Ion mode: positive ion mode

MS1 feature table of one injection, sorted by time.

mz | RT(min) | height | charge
460.401 | 14.43 | 6.2e1 | -
420.370 | 14.43 | 4.8e1 | -
525.515 | 14.43 | 4.5e1 | -
534.504 | 14.43 | 9.3e1 | 1
648.640 | 14.43 | 4.1e1 | -
532.482 | 14.44 | 8.1e1 | -
540.455 | 14.44 | 6.2e1 | -
366.323 | 14.44 | 5.0e1 | -
433.365 | 14.44 | 4.3e1 | -
624.642 | 14.44 | 4.3e1 | -
436.395 | 14.45 | 1.0e2 | -
540.544 | 14.45 | 7.6e1 | -
592.581 | 14.45 | 7.5e1 | -
486.410 | 14.45 | 6.2e1 | -
658.519 | 14.46 | 9.6e1 | -
485.389 | 14.46 | 5.8e1 | -
622.613 | 14.46 | 5.7e1 | -
634.632 | 14.46 | 5.6e1 | 1
409.365 | 14.46 | 4.9e1 | -
411.374 | 14.46 | 4.7e1 | -
440.424 | 14.47 | 1.7e2 | -
410.368 | 14.47 | 1.0e2 | -
538.541 | 14.47 | 8.5e1 | -
618.598 | 14.47 | 5.9e1 | -
446.380 | 14.47 | 4.7e1 | -
567.574 | 14.47 | 4.4e1 | -
670.608 | 14.47 | 4.2e1 | -
614.493 | 14.48 | 1.4e2 | -
530.467 | 14.48 | 7.8e1 | -
746.556 | 14.48 | 6.9e1 | -
507.473 | 14.48 | 6.6e1 | -
512.430 | 14.48 | 6.5e1 | -
394.352 | 14.48 | 5.0e1 | -
284.916 | 14.48 | 4.7e1 | -
490.438 | 14.49 | 1.3e2 | -
604.581 | 14.49 | 6.0e1 | -
470.473 | 14.49 | 6.0e1 | -
335.279 | 14.49 | 4.5e1 | -
506.476 | 14.49 | 1.0e2 | -
493.465 | 14.49 | 6.7e1 | -
437.396 | 14.49 | 5.4e1 | -
608.621 | 14.49 | 5.2e1 | -
610.620 | 14.49 | 4.9e1 | -
142.996 | 14.49 | 4.5e1 | -
422.379 | 14.50 | 8.2e1 | -
588.548 | 14.50 | 7.6e1 | -
537.521 | 14.50 | 6.9e1 | -
367.197 | 14.50 | 4.8e1 | -
504.460 | 14.51 | 1.2e2 | -
604.589 | 14.51 | 8.1e1 | -
507.477 | 14.51 | 6.3e1 | -
526.535 | 14.51 | 5.8e1 | -
572.436 | 14.51 | 5.7e1 | -
630.590 | 14.51 | 5.6e1 | -
539.545 | 14.51 | 4.5e1 | -
519.476 | 14.52 | 6.4e1 | -
509.489 | 14.52 | 6.3e1 | -
650.640 | 14.52 | 4.2e1 | -
438.407 | 14.53 | 2.0e2 | -
474.411 | 14.53 | 8.5e1 | -
451.415 | 14.53 | 8.2e1 | -
449.394 | 14.53 | 5.9e1 | -
551.537 | 14.53 | 5.8e1 | -
423.365 | 14.53 | 5.6e1 | -
533.487 | 14.53 | 5.4e1 | -
517.451 | 14.53 | 5.3e1 | -
465.423 | 14.54 | 1.1e2 | -
436.399 | 14.54 | 1.1e2 | -
507.469 | 14.54 | 6.8e1 | -
460.401 | 14.54 | 6.7e1 | -
241.891 | 14.54 | 4.3e1 | -
422.384 | 14.54 | 8.0e1 | -
441.431 | 14.54 | 6.8e1 | -
545.486 | 14.54 | 4.4e1 | -
612.545 | 14.54 | 4.3e1 | -
428.424 | 14.55 | 8.4e1 | -
512.421 | 14.55 | 7.1e1 | -
446.374 | 14.55 | 5.7e1 | -
366.326 | 14.55 | 5.5e1 | -
335.276 | 14.55 | 5.3e1 | -
475.415 | 14.55 | 5.2e1 | -
484.483 | 14.55 | 4.9e1 | -
513.422 | 14.55 | 4.4e1 | -
581.587 | 14.55 | 4.2e1 | -
479.445 | 14.56 | 1.0e2 | -
746.570 | 14.56 | 4.8e1 | -
595.603 | 14.56 | 4.4e1 | -
488.426 | 14.57 | 1.1e2 | -
502.440 | 14.57 | 1.0e2 | -
510.503 | 14.57 | 8.9e1 | 1
618.590 | 14.57 | 7.4e1 | -
602.568 | 14.57 | 7.2e1 | -
141.990 | 14.57 | 7.0e1 | -
523.503 | 14.57 | 6.1e1 | -
536.520 | 14.58 | 1.2e2 | -
542.465 | 14.58 | 9.8e1 | -
595.597 | 14.58 | 5.4e1 | -
335.285 | 14.58 | 4.7e1 | -
588.551 | 14.59 | 7.6e1 | -
434.379 | 14.59 | 7.5e1 | -
525.528 | 14.59 | 4.7e1 | -
570.466 | 14.60 | 1.2e2 | -
425.393 | 14.60 | 4.9e1 | -
585.499 | 14.60 | 4.4e1 | -
401.292 | 14.60 | 4.1e1 | -
453.424 | 14.60 | 1.1e2 | -
594.595 | 14.60 | 8.9e1 | -
600.521 | 14.60 | 8.3e1 | -
409.365 | 14.60 | 5.0e1 | -
554.463 | 14.60 | 4.7e1 | -
582.596 | 14.61 | 6.3e1 | -
449.399 | 14.61 | 5.6e1 | -
648.630 | 14.61 | 5.0e1 | -
428.429 | 14.62 | 1.1e2 | -
530.476 | 14.62 | 9.2e1 | -
412.395 | 14.62 | 7.2e1 | -
593.579 | 14.62 | 5.4e1 | -
598.524 | 14.62 | 5.2e1 | -
609.618 | 14.62 | 4.4e1 | -
509.490 | 14.63 | 7.6e1 | -
511.504 | 14.63 | 6.6e1 | -
531.474 | 14.63 | 5.6e1 | -
567.567 | 14.63 | 4.7e1 | -
443.346 | 14.63 | 4.7e1 | -
491.444 | 14.64 | 9.1e1 | -
517.465 | 14.64 | 6.4e1 | -
563.535 | 14.64 | 5.5e1 | -
662.657 | 14.64 | 5.1e1 | -
539.532 | 14.64 | 4.8e1 | -
536.523 | 14.65 | 1.4e2 | -
510.497 | 14.65 | 1.2e2 | -
516.460 | 14.65 | 1.1e2 | -
580.581 | 14.65 | 1.0e2 | -
620.605 | 14.65 | 8.3e1 | -
632.604 | 14.65 | 7.9e1 | -
616.579 | 14.65 | 6.7e1 | -
463.419 | 14.65 | 6.6e1 | -
571.470 | 14.65 | 5.3e1 | -
610.629 | 14.65 | 5.3e1 | -
591.571 | 14.65 | 5.3e1 | -
502.443 | 14.65 | 1.2e2 | -
500.425 | 14.65 | 9.1e1 | -
487.394 | 14.65 | 6.8e1 | -
624.640 | 14.65 | 5.0e1 | -
396.353 | 14.66 | 7.8e1 | -
529.446 | 14.66 | 7.7e1 | -
568.580 | 14.66 | 6.7e1 | -
414.412 | 14.66 | 6.3e1 | -
394.355 | 14.66 | 5.6e1 | -
398.374 | 14.66 | 5.1e1 | -
461.391 | 14.66 | 5.1e1 | -
499.407 | 14.66 | 5.0e1 | -
573.518 | 14.66 | 4.9e1 | -
149.028 | 14.66 | 4.5e1 | -
513.432 | 14.66 | 4.3e1 | -
607.608 | 14.66 | 4.2e1 | -
619.602 | 14.66 | 4.2e1 | -
465.427 | 14.67 | 1.2e2 | -
526.543 | 14.67 | 6.8e1 | -
447.376 | 14.67 | 6.0e1 | -
437.383 | 14.67 | 5.5e1 | -
379.309 | 14.67 | 4.2e1 | -
637.308 | 14.68 | 1.3e2 | 1
474.413 | 14.68 | 9.5e1 | -
423.365 | 14.68 | 6.9e1 | -
630.595 | 14.68 | 6.7e1 | -
589.553 | 14.68 | 5.2e1 | -
603.556 | 14.68 | 4.5e1 | -
443.451 | 14.68 | 4.3e1 | -
654.339 | 14.68 | 4.2e1 | -
483.479 | 14.69 | 7.5e1 | -
421.361 | 14.69 | 6.6e1 | -
512.526 | 14.69 | 6.4e1 | -
493.460 | 14.70 | 1.2e2 | -
495.475 | 14.70 | 1.1e2 | -
497.485 | 14.70 | 6.8e1 | -
543.472 | 14.70 | 5.2e1 | -
432.366 | 14.70 | 4.6e1 | -
585.493 | 14.70 | 4.6e1 | -
600.535 | 14.71 | 8.7e1 | -
618.600 | 14.71 | 8.3e1 | -
636.635 | 14.71 | 6.4e1 | -
626.566 | 14.71 | 4.9e1 | -
584.498 | 14.71 | 8.9e1 | -
484.496 | 14.71 | 8.1e1 | -
512.417 | 14.71 | 7.3e1 | -
435.377 | 14.71 | 5.5e1 | -
642.596 | 14.71 | 5.0e1 | -
662.659 | 14.71 | 4.9e1 | -
542.451 | 14.72 | 1.0e2 | -
474.416 | 14.72 | 9.9e1 | -
606.596 | 14.72 | 9.7e1 | -
620.615 | 14.72 | 8.8e1 | -
563.532 | 14.72 | 7.3e1 | -
565.555 | 14.72 | 6.7e1 | -
553.561 | 14.72 | 6.0e1 | -
577.551 | 14.72 | 5.9e1 | -
444.360 | 14.73 | 5.8e1 | -
424.390 | 14.74 | 1.3e2 | -
588.555 | 14.74 | 1.0e2 | -
